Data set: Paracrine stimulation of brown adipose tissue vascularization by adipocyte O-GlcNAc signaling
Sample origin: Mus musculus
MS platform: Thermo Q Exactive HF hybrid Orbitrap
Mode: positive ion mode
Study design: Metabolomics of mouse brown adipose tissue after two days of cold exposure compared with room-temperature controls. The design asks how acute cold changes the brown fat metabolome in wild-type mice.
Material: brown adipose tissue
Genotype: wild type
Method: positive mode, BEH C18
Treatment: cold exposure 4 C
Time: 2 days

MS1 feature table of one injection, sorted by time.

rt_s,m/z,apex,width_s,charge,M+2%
457,249.1825,1.1e6,3,-,-
457,116.9859,4.5e6,7,-,-
457,231.1591,1.1e6,4,1,-
457,253.1409,1.0e6,4,1,-
457,214.2530,1.0e6,3,1,-
457,245.1747,5.2e5,4,1,-
459,213.1486,1.1e6,4,1,-
459,134.9966,9.7e5,35,-,-
459,102.9703,4.1e5,3,-,-
460,290.2686,3.7e6,4,1,-
460,415.2111,2.9e6,3,1,3
460,437.1931,1.9e6,3,1,-
460,432.2377,1.2e6,3,1,-
460,460.2692,7.4e5,3,1,-
460,149.0962,4.9e5,4,-,-
460,119.0856,4.5e5,4,-,-
461,277.1795,5.8e5,3,1,-
461,161.0961,3.5e5,4,-,-
462,200.2373,3.7e6,4,1,-
462,141.0910,3.4e5,4,-,-
462,249.1094,3.2e5,2,-,-
463,115.0367,4.3e5,18,-,-
463,143.9590,2.7e6,5,-,-
464,141.9587,5.2e6,8,-,-
464,73.0648,3.9e6,4,-,-
464,161.0123,1.8e6,27,-,-
464,224.1645,9.7e5,3,1,-
464,312.2530,3.8e5,4,1,-
464,194.1177,3.5e5,16,-,-
464,246.1464,3.3e5,3,-,-
465,167.0704,1.6e6,2,1,-
465,161.0598,3.7e5,3,-,-
465,254.2114,1.1e6,3,1,-
465,276.1931,5.7e5,3,-,-
465,217.0836,4.5e5,3,-,-
466,258.2064,5.0e5,4,1,-
467,254.1751,5.5e5,3,-,-
467,107.0492,5.5e5,3,-,-
467,143.9591,2.9e6,11,-,-
467,149.0598,8.0e5,3,-,-
467,259.1302,5.7e5,4,-,-
468,265.1796,4.0e6,3,1,-
468,287.1615,1.6e6,3,1,-
468,172.1697,1.0e6,2,-,-
468,337.1043,5.4e5,3,1,-
468,280.1879,3.8e5,5,-,-
468,129.0303,3.7e5,217,-,-
468,302.2145,3.6e5,4,-,-
469,125.9864,1.4e6,30,1,-
469,184.1697,6.2e5,3,-,-
469,116.9859,5.0e6,12,-,-
469,231.1590,7.9e5,4,1,-
469,253.1408,6.0e5,4,-,-
469,253.1798,3.7e5,4,-,-
470,73.0648,4.0e6,6,-,-
470,140.0683,4.2e5,16,-,-
470,172.0945,3.5e5,16,-,-
470,221.1172,4.8e5,3,-,-
470,286.3101,3.4e5,4,-,-
471,239.1616,9.6e5,3,1,-
472,73.0648,4.8e6,5,-,-
472,129.0910,4.0e6,3,1,-
472,113.0961,2.2e6,3,1,-
472,225.1460,9.7e5,3,-,-
472,167.1043,9.1e5,3,-,-
472,111.0805,8.4e5,3,-,-
472,119.0846,7.2e5,4,-,-
472,273.1094,6.8e5,3,-,-
472,97.0648,6.6e5,3,-,-
472,95.0856,5.3e5,3,-,-
472,115.0754,3.7e5,3,-,-
472,251.1276,8.8e5,3,1,-
472,177.0546,4.3e5,3,-,-
473,288.2894,3.8e5,2,-,-
473,458.2536,3.6e5,3,-,-
473,119.0856,4.6e6,3,1,-
473,846.4408,3.5e6,2,1,16
473,281.1380,3.2e6,3,1,-
473,851.3963,3.0e6,3,1,16
473,135.0805,2.5e6,3,1,-
473,453.1672,2.1e6,4,1,6
473,434.1846,1.8e6,2,2,-
473,227.0828,1.6e6,3,2,-
473,245.0933,1.5e6,3,2,-
473,236.0691,1.2e6,3,2,-
473,235.0690,9.2e5,3,2,-
473,265.1088,9.1e5,3,2,-
473,490.2800,7.7e5,3,1,-
473,442.1706,7.6e5,2,2,-
473,515.1361,7.6e5,3,1,72
473,234.5705,7.0e5,3,2,-
473,443.1711,6.8e5,2,2,-
473,397.2005,6.7e5,2,1,-
473,243.0958,6.3e5,3,2,-
473,504.2957,6.3e5,4,1,-
473,91.0543,6.2e5,3,-,-
473,103.8012,5.5e5,3,-,-
473,295.1172,5.5e5,3,-,-
473,531.2745,5.5e5,2,1,-
473,499.1640,5.2e5,3,1,-
473,500.1494,5.2e5,3,1,-
473,107.0856,5.1e5,3,-,-
473,237.0669,4.9e5,3,-,-
473,219.0941,4.6e5,3,-,-
473,867.3705,4.5e5,3,1,-
473,247.5960,4.4e5,3,2,-
473,103.8023,4.3e5,3,-,-
473,245.0744,3.9e5,3,-,-
473,228.0993,3.7e5,3,-,-
473,426.1959,3.7e5,2,2,-
473,294.2424,3.2e5,6,-,-
474,194.1517,2.0e6,3,1,-
474,184.1697,1.7e6,3,1,-
474,220.1696,3.6e5,3,-,-
474,225.1485,2.0e6,3,1,-
474,155.0703,7.9e5,3,-,-
474,247.1304,7.0e5,2,-,-
474,272.2218,4.1e5,3,-,-
474,233.1536,4.1e5,3,-,-
475,229.1410,3.9e6,11,-,-
476,219.1744,1.2e6,3,1,-
476,199.1694,4.3e5,8,-,-
477,293.1745,1.4e6,4,1,-
477,315.1563,4.9e5,2,-,-
477,330.2636,3.4e5,4,1,-
477,333.2632,1.2e6,3,1,-
477,355.2452,8.7e5,3,1,-
477,297.2421,5.4e5,3,1,-
477,279.2316,4.7e5,3,-,-
477,102.9704,4.2e5,93,-,-
478,256.2270,6.9e5,5,1,-
479,296.2194,4.3e6,4,1,-
479,125.9863,1.4e6,7,-,-
479,161.9697,9.9e5,238,-,-
479,242.2114,5.5e5,4,1,-
479,197.1538,5.2e5,4,-,-
479,325.2007,4.5e5,3,-,-
479,211.1694,4.5e5,5,-,-
479,193.1589,4.0e5,4,-,-
479,319.2952,3.3e5,4,-,-
480,143.9591,2.7e6,5,-,-
480,399.1225,4.1e5,4,1,-
481,245.1747,1.9e6,4,1,-
481,267.1565,1.5e6,3,1,-
481,259.1903,9.2e5,4,1,-
481,227.1643,7.4e5,4,1,-
481,209.1537,3.3e5,3,-,-
481,167.1432,3.2e5,4,-,-
481,116.9860,4.4e6,2,-,-
482,116.9721,1.2e6,235,-,-
482,237.1460,1.0e6,3,1,-
482,215.1642,5.4e5,3,-,-
482,155.1431,4.3e5,3,-,-
482,115.0367,3.9e5,13,-,-
482,137.1326,3.8e5,3,-,-
482,328.2302,3.5e5,3,-,-
483,432.2381,1.3e6,5,1,-
483,251.1253,8.6e5,3,-,-
484,143.9592,2.8e6,5,-,-
485,251.0704,2.7e6,3,1,-
485,370.2013,2.0e6,4,1,-
485,342.1700,1.8e6,3,1,-
485,311.1278,9.1e5,3,1,-
485,223.0756,8.1e5,3,1,-
485,460.2696,7.1e5,5,1,-
485,314.2690,6.1e5,3,1,-
485,363.0994,5.0e5,4,1,-
485,236.0883,5.0e5,3,2,-
486,149.0963,2.3e6,3,1,-
486,309.2061,1.2e6,3,1,-
486,453.1677,5.5e5,5,1,-
486,281.1383,4.4e5,3,-,-
486,331.1879,4.1e5,3,-,-
486,338.2074,3.4e5,3,-,-
486,237.1462,9.2e5,3,-,-
487,140.9618,2.6e6,34,-,-
487,344.1889,4.0e5,3,-,-
487,184.9858,1.4e6,104,-,-
487,270.2427,1.0e6,3,-,-
487,182.9854,6.1e5,95,-,-
487,179.0229,3.9e5,187,-,-
488,116.9860,4.8e6,9,-,-
488,292.2242,6.0e5,3,-,-
488,310.2379,5.0e5,3,-,-
488,346.3314,1.3e6,3,1,-
488,319.2332,8.2e5,3,-,-
488,361.2839,6.7e5,3,-,-
488,304.2301,6.4e5,3,-,-
488,268.2270,4.7e5,5,-,-
489,79.5598,4.2e6,3,-,-
489,657.4587,3.9e6,2,1,7
489,356.1975,2.7e6,3,1,-
489,358.2342,2.6e6,2,1,-
489,434.2205,2.4e6,3,1,-
489,339.2203,1.6e6,3,-,-
489,450.1930,1.3e6,3,-,-
489,381.2502,1.3e6,3,1,-
489,100.0748,1.3e6,2,-,-
489,452.1934,1.3e6,3,-,-
489,79.8099,1.2e6,3,-,-
489,112.0749,1.2e6,3,-,-
489,356.2760,1.0e6,3,-,-
489,85.0545,8.7e5,3,-,-
489,418.2431,8.6e5,3,1,-
489,420.2048,8.1e5,3,1,-
489,79.8106,7.9e5,3,-,-
489,402.1942,7.8e5,3,-,-
489,459.1933,6.5e5,2,-,-
489,342.2603,5.9e5,3,-,-
489,449.1958,5.8e5,3,-,-
489,452.2313,5.6e5,3,-,-
489,418.1666,5.6e5,3,-,-
489,302.9420,5.4e5,2,-,-
489,85.0554,5.3e5,3,-,-
489,454.1889,4.9e5,2,-,-
489,300.2310,4.8e5,3,-,-
489,449.1855,4.4e5,3,-,-
489,336.2510,4.4e5,14,-,-
489,436.1773,4.3e5,2,-,-
489,461.1935,4.2e5,2,-,-
489,332.2192,4.0e5,3,-,-
489,191.1796,3.5e5,3,-,-
489,324.2494,3.5e5,3,-,-
490,79.5590,4.7e6,2,-,-
490,126.9676,4.1e5,43,-,-
490,125.9864,1.7e6,10,-,-
491,87.0805,3.4e6,27,-,-
491,143.9592,2.8e6,4,-,-
491,237.1462,8.4e5,2,-,-
491,215.1643,4.9e5,5,-,-
491,276.1018,3.6e5,2,-,-
492,411.2717,1.3e6,2,1,-
492,335.2190,7.0e5,4,-,-
492,186.1855,6.5e5,3,-,-
492,313.2373,5.0e5,4,-,-
492,389.2898,4.3e5,2,-,-
492,295.2267,4.2e5,12,-,-
492,371.2791,4.0e5,2,-,-
492,277.2162,3.5e5,4,-,-
492,209.1538,3.7e5,3,-,-
493,258.2791,2.7e6,3,1,-
493,316.2846,1.7e6,3,1,-
493,298.2740,1.0e6,3,1,-
493,318.2999,4.2e5,3,-,-
494,338.2664,2.6e6,3,1,-
494,175.9855,1.6e6,104,-,-
494,327.0779,7.4e5,2,1,-
494,177.9808,6.3e5,198,-,-
494,280.2634,5.1e5,4,1,-
494,288.2533,3.5e5,3,-,-
494,113.0962,2.3e6,3,1,-
494,111.1170,2.1e6,3,1,-
494,127.1119,1.8e6,3,-,-
494,127.9795,1.1e6,100,-,-
494,153.0888,7.9e5,3,-,-
494,81.0312,6.1e5,3,-,-
494,264.2533,5.8e5,3,-,-
494,223.0638,5.0e5,5,-,-
494,307.0939,4.5e5,2,-,-
494,245.1061,4.0e5,3,-,-
494,167.1620,3.5e5,3,-,-
495,95.0856,1.0e6,3,-,-
495,228.2687,4.6e5,3,-,-
496,291.1953,3.5e6,3,1,-
496,331.1878,1.9e6,3,1,-
496,214.2531,6.6e5,3,1,-
496,165.0548,5.9e5,3,-,-
496,253.1435,5.0e5,3,-,-
496,142.1592,4.2e5,3,-,-
496,143.9591,2.8e6,5,-,-
496,300.2895,1.9e6,3,1,-
497,437.1934,5.1e6,3,1,3
497,432.2380,2.3e6,3,1,-
497,257.1512,1.2e6,3,1,-
497,149.0963,1.1e6,3,1,-
497,460.2695,9.5e5,3,1,-
497,453.1675,5.6e5,3,1,-
498,161.0963,2.6e6,3,1,-
498,140.9619,2.6e6,16,-,-
498,299.1617,2.5e6,3,1,-
498,163.0755,2.5e6,3,1,-
498,365.1358,1.4e6,3,1,-
498,203.1069,1.4e6,3,1,-
498,343.1538,8.7e5,3,1,-
498,221.1174,6.2e5,5,-,-
498,311.2216,3.3e5,3,-,-
498,198.1855,1.9e6,3,1,-
498,220.1673,4.3e5,3,-,-
499,440.3371,1.5e6,6,1,-
499,208.1674,1.5e6,2,1,-
501,301.1773,4.2e6,3,1,-
501,143.9592,2.7e6,3,-,-
501,245.1748,2.3e6,3,1,-
501,267.1566,1.9e6,3,1,-
501,107.0493,1.3e6,3,-,-
501,115.0391,4.4e5,3,-,-
501,363.1478,3.7e5,3,-,-
501,167.0705,3.4e5,3,-,-
501,372.3107,4.4e5,3,-,-
502,271.1668,8.9e5,3,-,-
502,415.2115,3.4e6,4,1,-
502,437.1935,3.2e6,4,1,-
502,316.2845,2.3e6,2,1,-
502,338.2664,2.2e6,2,1,-
502,286.2740,1.5e6,4,1,-
502,298.2739,7.5e5,3,-,-
503,337.2347,4.8e5,3,-,-
503,158.9725,4.5e5,112,-,-
503,279.2318,4.1e5,3,-,-
503,143.9970,3.6e5,102,-,-
503,116.9860,4.9e6,2,-,-
503,229.1411,4.6e6,4,-,-
503,294.2427,8.7e5,4,1,-
503,316.2246,3.7e5,4,-,-
504,219.1745,1.3e6,3,1,-
505,140.9619,2.7e6,5,-,-
506,105.0336,1.9e6,4,1,-
506,239.1618,1.2e6,2,1,-
506,199.1695,8.7e5,3,-,-
506,277.0859,5.2e5,3,1,-
506,220.5728,4.6e5,3,-,-
506,707.2825,4.5e5,3,1,-
506,360.1805,5.1e6,3,1,2
506,229.1411,4.7e6,3,-,-
506,75.0442,2.9e6,20,-,-
506,388.2117,1.9e6,4,1,-
506,381.1098,7.2e5,3,1,-
507,87.0806,5.2e6,16,-,-
507,181.1589,9.9e5,4,1,-
507,416.3370,5.5e5,3,1,-
508,263.1617,4.4e6,3,1,-
508,223.1694,2.2e6,3,1,-
508,241.1801,2.2e6,2,1,-
508,163.1483,1.9e6,3,1,-
508,258.2064,1.1e6,3,-,-
508,205.1589,5.9e5,3,-,-
508,325.1322,5.2e5,2,-,-
508,278.2478,2.7e6,4,1,-
508,277.1198,7.1e5,3,1,-
508,195.1018,4.1e5,6,-,-
508,252.1959,4.0e5,3,-,-
508,398.3265,3.5e5,3,1,-
510,300.2896,9.6e5,3,1,-
510,422.3266,9.5e5,3,1,-
510,186.9812,5.6e5,104,-,-
510,203.1433,3.6e5,3,-,-
512,360.3108,1.6e6,3,1,-
512,183.1382,1.2e6,3,-,-
512,129.9799,7.4e5,132,-,-
512,269.2475,5.2e5,3,-,-
512,312.2534,5.1e5,3,-,-
512,187.1332,5.0e5,3,-,-
512,153.1276,4.8e5,3,-,-
512,385.2263,4.2e5,2,-,-
512,123.1170,3.6e5,3,-,-
512,167.1433,3.3e5,4,-,-
512,311.2581,3.9e6,3,1,-
512,347.2791,3.1e6,2,1,-
512,353.2088,1.5e6,3,1,10
512,353.1999,1.5e6,3,1,10
512,579.2935,1.3e6,2,1,-
512,369.1723,1.2e6,3,1,100
512,223.0967,9.8e5,3,-,-
512,201.1489,8.7e5,3,-,-
512,615.3867,7.8e5,2,-,-
512,261.2214,7.5e5,3,-,-
512,316.1795,7.5e5,2,-,-
512,215.1644,6.9e5,3,-,-
512,169.1225,6.6e5,3,-,-
512,165.1277,6.2e5,3,-,-
512,651.4813,6.1e5,2,-,-
512,145.1225,5.9e5,3,-,-
512,399.2054,5.6e5,3,-,-
512,368.1753,5.5e5,3,-,-
512,379.0839,4.7e5,3,-,-
512,381.0842,4.3e5,3,-,-
512,369.2486,4.2e5,2,-,-
512,373.1682,4.2e5,3,-,-
512,371.2105,4.2e5,2,-,-
512,329.2686,3.8e5,2,-,-
512,400.1907,3.7e5,3,-,-
512,147.1171,3.4e5,3,-,-
512,84.3073,3.3e5,2,-,-
513,145.9546,1.2e6,368,-,-
513,316.2247,3.7e5,3,-,-
514,125.9864,1.8e6,27,-,-
514,259.1905,1.1e6,5,1,-
514,442.3530,9.4e5,5,1,-
514,374.3629,6.1e5,3,1,-
514,281.1723,6.0e5,5,-,-
514,288.2533,1.1e6,3,1,-
514,267.1721,7.3e5,3,-,-
514,149.0963,3.8e5,3,-,-
514,437.1937,3.7e5,3,-,-
514,243.1270,3.7e5,3,-,-
514,310.2352,3.3e5,2,-,-
515,415.2117,6.7e5,3,1,-
515,278.2480,1.3e6,4,-,-
515,178.9851,5.2e5,232,-,-
516,324.2170,4.2e6,3,1,9
